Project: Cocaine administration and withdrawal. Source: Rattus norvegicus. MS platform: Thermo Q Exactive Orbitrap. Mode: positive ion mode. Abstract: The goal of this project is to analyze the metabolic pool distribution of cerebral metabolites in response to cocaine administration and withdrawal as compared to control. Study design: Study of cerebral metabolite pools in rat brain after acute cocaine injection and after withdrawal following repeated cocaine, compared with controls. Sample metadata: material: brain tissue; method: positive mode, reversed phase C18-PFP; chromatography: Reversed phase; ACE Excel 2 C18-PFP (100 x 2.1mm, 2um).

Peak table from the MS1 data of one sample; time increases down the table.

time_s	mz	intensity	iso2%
177	648.6	1.8e5	-
177	734.6	1.9e5	-
177	612.5	1.9e5	-
178	917.8	1.6e5	-
178	599.6	2.7e6	-
178	798.9	1.4e6	-
178	479.8	6.0e5	-
178	799.3	6.2e5	-
178	599.0	4.8e5	-
178	724.0	1.7e5	-
179	638.5	2.9e5	-
180	546.4	3.5e5	-
180	910.2	3.2e5	-
180	708.7	3.1e5	-
180	793.8	6.9e5	-
180	682.8	6.7e5	6
180	596.1	2.5e6	-
180	477.0	3.8e5	-
180	787.1	1.6e5	-
181	794.3	1.5e6	-
181	729.1	3.0e5	19
181	590.2	2.6e5	-
181	214.1	2.0e5	-
182	786.4	3.2e5	-
182	765.9	1.6e5	-
182	679.3	6.0e5	6
182	558.2	3.2e5	-
182	595.2	3.1e5	-
182	905.3	2.6e5	-
182	543.7	2.1e5	-
182	754.5	1.3e6	-
182	603.9	7.0e5	-
182	743.8	4.5e5	11
182	753.8	1.9e5	-
183	958.9	4.4e5	-
183	767.6	8.7e5	-
184	771.1	8.1e5	-
184	639.8	4.9e5	-
184	770.7	4.3e5	-
184	959.5	2.7e5	-
184	548.4	1.9e5	-
184	641.5	1.8e5	-
184	617.1	2.4e5	-
184	476.3	4.0e5	-
184	981.0	2.0e5	-
184	742.0	1.5e5	-
185	736.2	5.0e5	-
185	591.7	2.1e5	-
185	589.2	2.0e5	-
185	279.3	1.8e5	-
186	814.0	2.8e5	-
186	761.6	1.5e6	-
186	761.0	8.9e5	-
186	609.4	8.8e5	-
186	651.0	2.1e5	-
187	139.2	6.8e5	-
187	732.7	4.3e5	8
187	160.1	4.1e5	-
187	376.1	2.4e5	28
187	586.2	2.2e5	14
187	234.1	3.3e6	2
187	217.1	2.1e6	2
187	976.2	2.2e5	-
187	239.2	2.1e5	-
187	449.5	1.7e5	-
187	785.8	1.5e5	-
188	822.7	3.2e5	-
188	811.0	1.9e5	-
188	662.6	3.5e5	-
188	757.2	2.1e5	-
188	96.0	1.6e5	-
188	810.6	1.5e5	-
188	758.0	1.6e6	-
188	606.7	7.4e5	-
188	663.0	3.0e5	-
188	684.4	1.8e5	-
189	752.3	2.7e5	-
189	751.7	1.6e5	-
190	716.3	4.9e5	-
190	895.0	3.9e5	7
190	597.0	1.5e5	-
190	715.7	1.9e5	-
190	719.9	1.8e5	-
190	307.3	2.2e5	-
191	520.3	3.4e5	7
192	721.4	2.5e5	-
192	601.7	2.2e5	-
193	785.4	2.5e5	19
193	763.6	1.5e5	-
193	763.0	3.5e5	-
195	719.1	4.9e5	-
195	898.5	4.7e5	-
195	223.0	2.8e5	-
195	599.4	2.7e5	-
195	206.1	1.6e5	-
196	192.1	2.1e5	-
197	564.3	2.8e5	10
197	741.1	5.6e5	-
199	151.2	1.4e6	5
200	782.5	2.2e5	7
